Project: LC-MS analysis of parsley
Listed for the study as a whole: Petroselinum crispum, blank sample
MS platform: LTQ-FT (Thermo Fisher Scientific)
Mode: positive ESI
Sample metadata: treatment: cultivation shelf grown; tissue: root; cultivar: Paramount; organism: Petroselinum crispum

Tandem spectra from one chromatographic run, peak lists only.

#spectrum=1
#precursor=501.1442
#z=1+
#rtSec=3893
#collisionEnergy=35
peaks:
484.0325 = 100, 321.2680 = 42, 339.9381 = 39
322.0359 = 33, 483.2812 = 31, 163.9164 = 21
339.0316 = 21, 325.9933 = 20, 492.8259 = 20
316.3010 = 17, 325.1809 = 13, 304.1054 = 13
466.2462 = 11, 493.5854 = 10, 428.4953 = 9
463.9354 = 8, 452.8236 = 8, 479.3692 = 8

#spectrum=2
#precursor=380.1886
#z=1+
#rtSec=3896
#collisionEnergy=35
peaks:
362.3442 = 100, 241.2108 = 85, 275.1706 = 67
334.2834 = 43, 273.2805 = 31, 121.9747 = 26
361.3521 = 22, 129.1169 = 18, 305.2897 = 17
316.3077 = 13, 308.2817 = 9, 175.9405 = 7
259.2335 = 7, 143.1493 = 7, 158.0313 = 6
352.2975 = 6, 276.2601 = 6, 141.0967 = 6

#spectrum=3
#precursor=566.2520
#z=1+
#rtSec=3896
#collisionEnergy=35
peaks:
548.1933 = 100, 419.2286 = 88, 437.2321 = 76
259.2647 = 29, 491.3116 = 26, 436.3330 = 19
401.2134 = 18, 316.3097 = 15, 473.3463 = 14
404.3353 = 13, 334.2141 = 9, 275.2202 = 8
271.1124 = 8, 274.2839 = 8, 179.0543 = 7
420.3252 = 7, 231.1419 = 6, 344.1285 = 6

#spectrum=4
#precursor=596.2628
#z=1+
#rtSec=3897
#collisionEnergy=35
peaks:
564.2386 = 100, 435.2175 = 8, 552.4307 = 6
363.2520 = 5, 578.3561 = 4, 521.2856 = 4
467.3723 = 3, 453.3294 = 3

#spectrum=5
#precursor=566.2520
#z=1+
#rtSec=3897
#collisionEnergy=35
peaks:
421.3162 = 100, 439.2259 = 20, 493.3777 = 12
549.3056 = 10, 550.3414 = 8, 438.3784 = 8
336.2466 = 3

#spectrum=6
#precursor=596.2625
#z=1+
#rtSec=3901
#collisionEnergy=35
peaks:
564.2686 = 100, 435.2404 = 7, 578.3928 = 6
453.2372 = 4, 552.2898 = 4, 577.4299 = 3
467.2610 = 3

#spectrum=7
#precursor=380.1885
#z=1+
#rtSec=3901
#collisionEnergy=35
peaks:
362.3184 = 100, 241.1255 = 43, 361.3121 = 34
334.3400 = 30, 275.2357 = 30, 273.2172 = 23
305.3687 = 22, 129.1378 = 17, 370.9967 = 11
122.0816 = 11, 316.1579 = 9, 282.2085 = 9
308.2249 = 9, 335.3375 = 8, 348.4141 = 8
231.0696 = 7, 306.3768 = 6, 293.3326 = 6

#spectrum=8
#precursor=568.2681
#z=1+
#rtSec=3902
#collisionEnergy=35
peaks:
421.2882 = 100, 422.2939 = 32, 439.1307 = 13
493.3008 = 9, 494.3792 = 3

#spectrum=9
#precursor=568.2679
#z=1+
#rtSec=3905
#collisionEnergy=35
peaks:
421.2736 = 100, 439.2980 = 8, 493.3182 = 8

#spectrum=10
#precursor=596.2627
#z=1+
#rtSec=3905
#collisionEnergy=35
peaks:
564.2326 = 100, 565.2833 = 47, 389.3431 = 6
578.4125 = 5, 435.2764 = 5, 454.2864 = 4
579.4706 = 4, 467.2368 = 3

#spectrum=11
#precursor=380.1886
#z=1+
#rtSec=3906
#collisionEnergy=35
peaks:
362.2699 = 100, 241.2028 = 49, 275.1777 = 41
361.2827 = 38, 305.3450 = 34, 334.2471 = 22
129.0938 = 18, 273.1266 = 16, 121.9818 = 12
306.2274 = 11, 234.1657 = 9, 318.3701 = 9
291.2113 = 8, 283.8791 = 7, 292.3350 = 7
363.2154 = 7, 352.3110 = 6, 252.1085 = 6

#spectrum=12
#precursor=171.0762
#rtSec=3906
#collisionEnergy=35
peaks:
130.0018 = 100, 89.0259 = 45, 152.9873 = 43
143.1155 = 21, 128.8711 = 10, 125.9830 = 7
111.0710 = 7, 112.9912 = 6, 154.0149 = 6
109.1033 = 5, 125.0568 = 5, 72.0560 = 3

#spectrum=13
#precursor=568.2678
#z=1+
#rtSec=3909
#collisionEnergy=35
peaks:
421.3010 = 100, 422.3133 = 27, 439.1949 = 11
493.2849 = 6

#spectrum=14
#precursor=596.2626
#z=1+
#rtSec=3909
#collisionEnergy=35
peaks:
564.2816 = 100, 565.3342 = 42, 435.2595 = 7
389.3713 = 6, 424.3473 = 3

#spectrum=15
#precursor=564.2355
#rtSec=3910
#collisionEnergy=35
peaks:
435.2590 = 100, 417.2351 = 16, 489.2133 = 15
546.3527 = 10, 289.0930 = 10, 257.1749 = 9
234.1031 = 5, 332.2411 = 3

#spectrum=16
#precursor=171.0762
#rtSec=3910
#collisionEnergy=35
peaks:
129.9503 = 100, 152.9616 = 35, 89.0198 = 32
143.0647 = 15, 125.9666 = 9, 129.1477 = 8
154.0757 = 7, 108.9682 = 7, 111.0387 = 6
72.0152 = 5, 113.0052 = 5, 135.0448 = 5
125.0395 = 4, 112.0114 = 4

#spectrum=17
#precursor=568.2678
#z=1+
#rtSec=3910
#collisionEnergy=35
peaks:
422.3316 = 100, 423.2997 = 88, 421.3119 = 29
440.2111 = 10, 495.3406 = 8, 441.2721 = 7
494.4531 = 6, 552.3759 = 5, 439.2615 = 4
551.4158 = 4

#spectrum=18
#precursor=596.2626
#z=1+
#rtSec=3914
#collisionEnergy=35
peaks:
564.2427 = 100, 565.2728 = 31, 435.2383 = 5
579.3777 = 4, 389.2803 = 4, 424.4049 = 3
489.2241 = 3

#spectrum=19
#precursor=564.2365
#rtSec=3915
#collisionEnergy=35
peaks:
435.2198 = 100, 417.3090 = 22, 489.2350 = 16
546.3551 = 11, 289.0794 = 10, 257.2065 = 8
520.2757 = 5, 332.2500 = 3

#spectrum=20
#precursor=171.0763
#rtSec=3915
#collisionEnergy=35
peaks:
130.0145 = 100, 89.0328 = 34, 153.0610 = 32
143.0010 = 14, 129.0414 = 10, 125.9914 = 7
109.0122 = 6, 112.9236 = 6, 125.0746 = 5
110.9632 = 5, 153.9325 = 3

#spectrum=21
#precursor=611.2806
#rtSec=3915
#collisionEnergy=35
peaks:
593.2844 = 100, 575.3369 = 36, 393.2927 = 11
399.2654 = 9, 557.3221 = 8, 579.3724 = 6
561.3993 = 6, 548.2618 = 5, 543.3464 = 4
417.3743 = 4, 481.0245 = 3, 425.2637 = 3

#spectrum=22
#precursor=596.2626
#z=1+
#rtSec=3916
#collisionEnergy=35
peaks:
565.2368 = 100, 566.2407 = 50, 579.4906 = 10
436.2962 = 6, 451.1021 = 5, 580.3743 = 5
390.3535 = 4, 437.5325 = 4, 425.3692 = 4
490.1983 = 4, 291.2762 = 3, 547.4169 = 3
468.4064 = 3

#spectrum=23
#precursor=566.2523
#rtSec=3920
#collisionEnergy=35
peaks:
437.2444 = 100, 548.3681 = 87, 419.2755 = 56
418.3037 = 36, 420.1887 = 31, 491.4144 = 30
436.2141 = 23, 259.2987 = 22, 291.2707 = 20
367.2551 = 17, 547.7268 = 15, 401.3848 = 13
388.3268 = 12, 490.7090 = 11, 417.3203 = 11
463.2554 = 9, 184.0972 = 9, 549.4568 = 9

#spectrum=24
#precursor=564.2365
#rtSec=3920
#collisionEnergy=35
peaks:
417.2611 = 100, 435.2944 = 62, 520.3118 = 12
489.2778 = 10, 546.3800 = 7, 332.2415 = 7
289.2058 = 5, 257.1317 = 5, 386.3027 = 4

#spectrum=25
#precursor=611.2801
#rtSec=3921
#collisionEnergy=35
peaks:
593.2921 = 100, 575.3282 = 40, 399.3288 = 11
393.1933 = 9, 579.4587 = 7, 557.2919 = 6
561.2656 = 6, 464.3760 = 5, 548.2966 = 5
481.3532 = 4, 425.0524 = 4, 453.1748 = 3
543.4371 = 3, 417.2475 = 3

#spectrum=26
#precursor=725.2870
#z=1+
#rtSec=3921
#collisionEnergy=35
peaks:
596.3400 = 100, 449.3073 = 23, 320.1737 = 13
277.2440 = 10, 578.3118 = 9, 707.4782 = 5
431.2537 = 5, 303.0857 = 4

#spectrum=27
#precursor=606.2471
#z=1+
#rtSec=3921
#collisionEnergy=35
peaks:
531.1666 = 100, 588.1706 = 12, 503.3287 = 11

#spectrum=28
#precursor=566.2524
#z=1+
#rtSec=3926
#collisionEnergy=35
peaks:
548.3679 = 100, 437.2499 = 87, 419.2999 = 72
418.2487 = 57, 420.2812 = 56, 491.3276 = 41
291.0872 = 31, 259.1582 = 30, 367.2823 = 25
388.3586 = 24, 417.2378 = 18, 436.2559 = 16
463.3756 = 16, 184.0413 = 13, 549.3411 = 11
490.4326 = 9, 404.3223 = 8, 221.2132 = 8

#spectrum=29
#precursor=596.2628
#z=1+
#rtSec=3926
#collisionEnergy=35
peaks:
564.2682 = 100, 489.2549 = 21, 435.2493 = 18
546.3559 = 14, 339.2970 = 11, 518.3427 = 6
365.2360 = 5, 461.3286 = 5, 417.3012 = 5
289.2894 = 4, 578.4540 = 4

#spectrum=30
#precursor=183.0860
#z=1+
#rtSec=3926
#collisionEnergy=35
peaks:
164.9935 = 100, 146.9982 = 62, 129.0388 = 11
68.9212 = 4, 111.0800 = 4, 141.9766 = 3

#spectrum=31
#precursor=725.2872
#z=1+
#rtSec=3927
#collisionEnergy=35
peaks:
596.4378 = 100, 449.2803 = 19, 320.1900 = 11
578.4006 = 11, 277.2407 = 10, 707.3571 = 8
303.1294 = 5

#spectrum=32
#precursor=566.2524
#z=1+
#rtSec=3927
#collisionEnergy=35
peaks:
548.3768 = 100, 420.2728 = 95, 437.2748 = 89
549.2935 = 81, 419.3014 = 58, 491.2764 = 42
367.3317 = 40, 291.1429 = 37, 388.1669 = 36
259.2083 = 36, 438.2576 = 27, 184.0905 = 21
421.3552 = 21, 492.2646 = 18, 463.2808 = 16
275.2511 = 16, 273.1300 = 10, 389.3203 = 9

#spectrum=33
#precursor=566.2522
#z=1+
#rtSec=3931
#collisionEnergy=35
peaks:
548.3373 = 100, 419.3365 = 69, 420.2598 = 64
437.3112 = 61, 418.3137 = 50, 491.2719 = 40
291.2020 = 30, 367.3004 = 25, 259.2421 = 25
388.2827 = 23, 463.3297 = 21, 417.4481 = 20
436.3763 = 16, 549.2851 = 15, 183.9818 = 14
273.1223 = 9, 520.3234 = 9, 473.3793 = 8

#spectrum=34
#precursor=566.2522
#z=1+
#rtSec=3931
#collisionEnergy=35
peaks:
548.3754 = 100, 420.2640 = 100, 437.2805 = 76
549.3759 = 58, 419.3149 = 48, 491.2893 = 36
367.2590 = 33, 388.2785 = 31, 291.2249 = 28
259.1934 = 28, 183.9934 = 19, 463.2333 = 19
421.3005 = 17, 438.3629 = 17, 492.3947 = 15
273.1826 = 9, 275.2930 = 9, 221.1141 = 8

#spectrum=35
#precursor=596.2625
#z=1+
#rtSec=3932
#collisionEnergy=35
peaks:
564.2867 = 100, 489.1465 = 23, 435.2833 = 23
546.4099 = 12, 339.3387 = 9, 518.4002 = 7
461.2019 = 6, 578.4208 = 4, 365.3294 = 4
289.1216 = 4

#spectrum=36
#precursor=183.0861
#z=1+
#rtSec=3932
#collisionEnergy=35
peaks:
164.9663 = 100, 146.9862 = 61, 128.9924 = 11
69.0133 = 4, 141.9535 = 4, 110.9339 = 3

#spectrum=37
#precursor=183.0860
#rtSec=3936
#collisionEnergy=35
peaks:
164.9819 = 100, 146.9251 = 63, 129.0340 = 11
68.9577 = 4, 141.9676 = 4, 111.0632 = 3

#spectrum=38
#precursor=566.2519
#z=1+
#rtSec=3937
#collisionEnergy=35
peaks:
548.3575 = 100, 420.2455 = 78, 437.2694 = 57
549.3604 = 48, 419.2442 = 43, 491.2661 = 38
367.2719 = 32, 291.1998 = 26, 259.1761 = 25
388.2965 = 25, 183.9769 = 17, 463.2425 = 16
438.4034 = 14, 492.3478 = 14, 421.3698 = 12
273.1813 = 9, 401.3109 = 9, 221.1498 = 8

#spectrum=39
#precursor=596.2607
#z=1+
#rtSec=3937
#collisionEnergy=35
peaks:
564.2264 = 100, 435.2994 = 24, 489.1766 = 20
546.2986 = 10, 339.3047 = 10, 578.4693 = 9
518.2205 = 6, 417.3263 = 6, 577.4380 = 5
467.2189 = 5, 521.4238 = 4, 289.1882 = 4
461.2296 = 4

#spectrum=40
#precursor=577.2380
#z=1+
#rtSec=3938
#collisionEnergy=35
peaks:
559.3361 = 100, 401.2584 = 92, 541.3126 = 16
403.3585 = 14, 407.3092 = 12, 402.3880 = 11
558.6911 = 9, 431.2178 = 8, 359.1901 = 8
430.3373 = 7, 560.3261 = 7, 448.3065 = 6
531.2391 = 6, 389.1145 = 5, 542.3286 = 5
524.3459 = 5, 513.3672 = 5, 512.4926 = 4

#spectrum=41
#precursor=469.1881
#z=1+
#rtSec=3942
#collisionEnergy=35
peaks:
261.1270 = 100, 293.1873 = 9, 450.3501 = 4
233.1401 = 3, 451.3493 = 3

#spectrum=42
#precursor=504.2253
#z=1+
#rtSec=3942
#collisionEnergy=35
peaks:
469.0517 = 100, 487.1678 = 27, 430.1479 = 15
486.3593 = 14, 279.1189 = 14, 430.8697 = 13
439.1200 = 10, 308.2052 = 9, 261.1982 = 9
466.4522 = 8, 485.4925 = 8, 439.7908 = 7
389.3057 = 7, 495.2125 = 7, 451.0876 = 5
383.2699 = 5, 460.4969 = 5, 374.3364 = 4

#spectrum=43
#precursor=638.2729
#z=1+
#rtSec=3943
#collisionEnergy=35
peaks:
459.3210 = 100, 491.2576 = 75, 509.1630 = 49
563.4093 = 37, 473.2906 = 35, 606.4277 = 30
477.3752 = 26, 620.4366 = 17, 331.3254 = 6
575.3901 = 3, 441.3922 = 3, 416.3629 = 3

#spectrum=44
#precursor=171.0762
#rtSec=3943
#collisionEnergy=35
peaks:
130.0611 = 100, 89.0000 = 40, 152.9935 = 36
143.0570 = 15, 126.0505 = 10, 128.9889 = 8
112.9800 = 7, 111.0315 = 7, 135.0935 = 6
71.9015 = 6, 154.0981 = 4, 109.0097 = 3

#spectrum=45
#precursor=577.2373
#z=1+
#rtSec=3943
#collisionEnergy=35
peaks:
559.2257 = 100, 401.2312 = 96, 403.3212 = 18
541.2568 = 18, 402.4086 = 14, 407.2294 = 10
542.3277 = 10, 431.2854 = 10, 560.3222 = 9
359.0411 = 9, 430.2684 = 8, 389.2421 = 8
513.2175 = 8, 448.2382 = 7, 531.4285 = 6
514.2827 = 5, 371.2499 = 4, 495.3099 = 4

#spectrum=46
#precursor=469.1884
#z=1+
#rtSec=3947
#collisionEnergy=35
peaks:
261.1467 = 100, 293.1105 = 9, 450.2917 = 5
451.3797 = 3, 233.1862 = 3

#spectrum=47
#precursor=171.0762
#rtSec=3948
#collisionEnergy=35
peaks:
129.9909 = 100, 89.0587 = 48, 152.9921 = 40
128.9545 = 16, 142.9783 = 14, 110.8996 = 11
126.0361 = 11, 154.0332 = 7, 109.0900 = 6
135.1379 = 6, 124.9962 = 6, 112.9589 = 6
162.1417 = 4, 93.0473 = 3, 155.9432 = 3

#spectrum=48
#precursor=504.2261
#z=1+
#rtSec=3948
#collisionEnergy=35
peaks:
469.2285 = 100, 486.4185 = 30, 487.2950 = 28
430.1585 = 25, 430.7953 = 21, 389.3584 = 13
485.4050 = 12, 468.4514 = 9, 279.1118 = 8
261.1589 = 8, 388.2030 = 7, 309.0547 = 6
167.1253 = 6, 308.2212 = 5, 385.2274 = 5
495.0593 = 5, 425.2289 = 5, 350.3364 = 4

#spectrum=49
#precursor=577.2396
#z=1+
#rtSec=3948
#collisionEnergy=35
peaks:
401.2236 = 100, 559.3040 = 98, 403.3890 = 24
541.3159 = 21, 407.1891 = 17, 389.3773 = 12
431.2000 = 9, 430.1874 = 8, 542.3953 = 8
402.2799 = 7, 305.3770 = 7, 359.0938 = 6
560.3173 = 6, 523.3580 = 6, 371.2953 = 6
448.2896 = 5, 390.3019 = 5, 531.3761 = 5

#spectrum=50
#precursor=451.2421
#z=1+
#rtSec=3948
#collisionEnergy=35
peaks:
305.1452 = 100, 433.3655 = 57, 417.3390 = 45
419.2307 = 37, 304.1829 = 36, 291.1994 = 33
401.1871 = 26, 415.2193 = 25, 432.3651 = 15
273.1327 = 14, 243.1316 = 12, 307.2195 = 12
261.1911 = 11, 275.1909 = 10, 290.2676 = 9
407.0184 = 9, 434.4305 = 8, 365.2430 = 8

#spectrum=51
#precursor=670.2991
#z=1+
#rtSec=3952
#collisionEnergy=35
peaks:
638.4150 = 100, 491.2589 = 90, 509.3455 = 73
523.2407 = 66, 595.4594 = 50, 541.2414 = 34
505.2931 = 15, 295.1228 = 14, 620.4235 = 12
431.2953 = 12, 331.1906 = 11, 652.3749 = 11
363.2052 = 9, 308.1815 = 7, 473.2640 = 6
313.2253 = 6, 563.4411 = 6, 492.3410 = 5

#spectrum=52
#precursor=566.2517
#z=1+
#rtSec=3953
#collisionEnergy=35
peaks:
548.3188 = 100, 419.2465 = 33, 401.3176 = 20
404.2131 = 14, 491.2390 = 14, 437.3439 = 13
473.3673 = 12, 490.2263 = 12, 521.5014 = 9
316.1444 = 9, 547.6700 = 9, 420.2191 = 8
275.2500 = 7, 273.2073 = 7, 272.0822 = 7
274.2963 = 6, 271.1038 = 6, 556.6945 = 6

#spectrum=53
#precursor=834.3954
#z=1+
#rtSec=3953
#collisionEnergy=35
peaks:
705.4138 = 100, 559.4111 = 9, 330.1119 = 9
816.4162 = 6, 276.0887 = 4, 688.4921 = 3

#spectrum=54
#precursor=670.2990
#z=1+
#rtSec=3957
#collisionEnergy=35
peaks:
491.2615 = 100, 638.2520 = 98, 509.2250 = 84
523.2379 = 63, 595.3199 = 61, 541.2805 = 49
505.3672 = 18, 652.3346 = 15, 331.2573 = 14
431.2615 = 14, 295.1019 = 11, 620.3314 = 11
563.4254 = 10, 313.2279 = 9, 473.3286 = 8
492.1682 = 7, 651.6646 = 6, 363.3433 = 5

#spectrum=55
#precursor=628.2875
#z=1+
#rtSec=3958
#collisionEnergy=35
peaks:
596.2870 = 100, 564.2044 = 51

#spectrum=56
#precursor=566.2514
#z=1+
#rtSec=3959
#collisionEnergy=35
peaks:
548.2564 = 100, 419.2021 = 31, 401.2406 = 18
404.3397 = 14, 473.3116 = 13, 437.2961 = 10
316.3707 = 8, 273.1788 = 8, 271.0870 = 8
491.3484 = 8, 275.2428 = 8, 274.1074 = 7
490.5024 = 6, 272.0748 = 6, 556.4926 = 6
436.3578 = 6, 179.0149 = 5, 420.2601 = 5

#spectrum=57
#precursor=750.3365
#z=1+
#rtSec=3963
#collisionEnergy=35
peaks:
603.4087 = 100, 621.3057 = 13, 475.2745 = 6
379.2770 = 3, 732.4034 = 3

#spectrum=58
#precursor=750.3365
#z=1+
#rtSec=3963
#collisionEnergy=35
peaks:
603.3836 = 100, 604.4014 = 34, 621.3106 = 15
475.3615 = 7, 379.2340 = 4, 622.3879 = 4

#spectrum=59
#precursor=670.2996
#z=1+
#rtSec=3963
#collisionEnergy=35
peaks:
638.3748 = 100, 491.2523 = 94, 509.3867 = 74
523.2792 = 53, 595.4236 = 48, 541.2038 = 41
431.2279 = 14, 505.2812 = 14, 295.0929 = 14
331.1014 = 13, 652.4263 = 12, 620.4594 = 11
313.2744 = 9, 492.2756 = 9, 563.3193 = 7
508.7832 = 7, 473.4287 = 6, 522.6573 = 6

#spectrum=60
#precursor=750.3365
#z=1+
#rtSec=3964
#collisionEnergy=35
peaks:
604.4187 = 100, 605.4029 = 34, 603.4166 = 19
622.3840 = 13, 476.3367 = 5, 623.4371 = 4
621.4016 = 4

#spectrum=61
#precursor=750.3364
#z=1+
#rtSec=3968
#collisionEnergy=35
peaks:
603.4207 = 100, 621.4134 = 13, 475.3608 = 6
379.1984 = 4

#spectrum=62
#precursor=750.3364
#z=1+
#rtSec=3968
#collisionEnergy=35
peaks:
603.3993 = 100, 604.3630 = 38, 621.3083 = 14
475.2669 = 7, 622.3740 = 4, 379.2038 = 4

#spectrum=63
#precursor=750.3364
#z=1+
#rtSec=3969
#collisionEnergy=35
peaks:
604.4691 = 100, 605.3642 = 32, 603.6262 = 30
622.3843 = 15, 476.3220 = 6, 621.5423 = 5
733.3293 = 4, 623.4212 = 4, 475.3443 = 3

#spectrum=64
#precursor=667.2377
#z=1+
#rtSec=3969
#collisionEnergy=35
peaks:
649.3272 = 100, 505.1899 = 50, 648.4166 = 50
561.7543 = 43, 626.6014 = 42, 620.8432 = 37
308.0694 = 35, 635.0367 = 35, 643.6066 = 32
591.3368 = 31, 597.8492 = 28, 592.2399 = 28
550.2700 = 28, 499.0863 = 27, 567.3168 = 26
533.3596 = 26, 603.1547 = 26, 438.9645 = 24

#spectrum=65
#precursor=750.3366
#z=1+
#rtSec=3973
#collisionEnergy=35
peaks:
603.4404 = 100, 604.3912 = 34, 621.3244 = 15
475.3743 = 6, 379.2445 = 4, 622.3179 = 4

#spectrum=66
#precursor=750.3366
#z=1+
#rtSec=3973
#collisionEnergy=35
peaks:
604.4568 = 100, 605.4007 = 34, 603.6279 = 29
622.3480 = 16, 476.3615 = 6, 623.3336 = 5
733.4041 = 4

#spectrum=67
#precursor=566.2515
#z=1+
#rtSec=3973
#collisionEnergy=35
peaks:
548.2421 = 100, 306.0565 = 78, 324.0217 = 56
419.2778 = 29, 401.3439 = 20, 177.0063 = 17
404.2164 = 16, 473.4039 = 14, 271.1852 = 14
437.3356 = 10, 316.2296 = 10, 288.0906 = 10
273.1212 = 9, 275.1821 = 8, 491.3331 = 7
274.1253 = 7, 272.1340 = 7, 519.9824 = 6

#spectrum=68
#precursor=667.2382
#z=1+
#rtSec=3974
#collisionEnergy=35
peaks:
649.3000 = 100, 505.0845 = 63, 648.3674 = 49
473.4950 = 49, 360.3110 = 40, 489.3961 = 29
474.5192 = 28, 567.3843 = 28, 605.5919 = 27
601.2353 = 25, 472.6543 = 24, 639.4127 = 22
631.3451 = 21, 538.4189 = 21, 325.3376 = 21
537.4902 = 21, 604.5707 = 20, 507.3859 = 20

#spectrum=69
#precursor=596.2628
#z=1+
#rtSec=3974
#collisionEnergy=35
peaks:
564.3083 = 100, 435.2343 = 41, 578.4916 = 12
489.2260 = 11, 521.2139 = 9, 467.2272 = 9
577.8354 = 7, 229.1398 = 5, 313.1602 = 3

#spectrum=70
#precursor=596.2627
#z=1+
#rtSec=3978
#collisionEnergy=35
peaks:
564.2487 = 100, 435.3796 = 41, 489.1829 = 14
467.1984 = 12, 521.2899 = 8, 578.4608 = 7

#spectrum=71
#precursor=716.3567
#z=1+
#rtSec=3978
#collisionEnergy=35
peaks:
569.4227 = 100, 587.4163 = 8, 641.4122 = 5
409.4610 = 4

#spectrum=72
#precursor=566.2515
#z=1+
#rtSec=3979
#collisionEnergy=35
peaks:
548.3221 = 100, 306.0831 = 80, 324.0464 = 70
549.3386 = 39, 419.3068 = 26, 177.0821 = 20
522.4250 = 18, 401.2797 = 15, 437.3174 = 14
288.1234 = 11, 473.2370 = 11, 420.4332 = 10
404.2899 = 10, 325.1464 = 10, 307.1882 = 9
274.2932 = 8, 523.4222 = 8, 275.2570 = 8

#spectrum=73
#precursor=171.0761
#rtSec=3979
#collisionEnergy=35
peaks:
129.9263 = 100, 88.9954 = 44, 153.0353 = 32
143.0208 = 18, 128.9984 = 9, 126.0812 = 9
111.0500 = 8, 154.1482 = 6, 124.9661 = 5
135.0509 = 5, 156.1414 = 5, 72.1025 = 4
112.9803 = 3, 126.8762 = 3

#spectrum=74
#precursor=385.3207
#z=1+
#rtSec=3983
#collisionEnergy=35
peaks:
326.2976 = 100, 188.0615 = 13, 176.1597 = 5
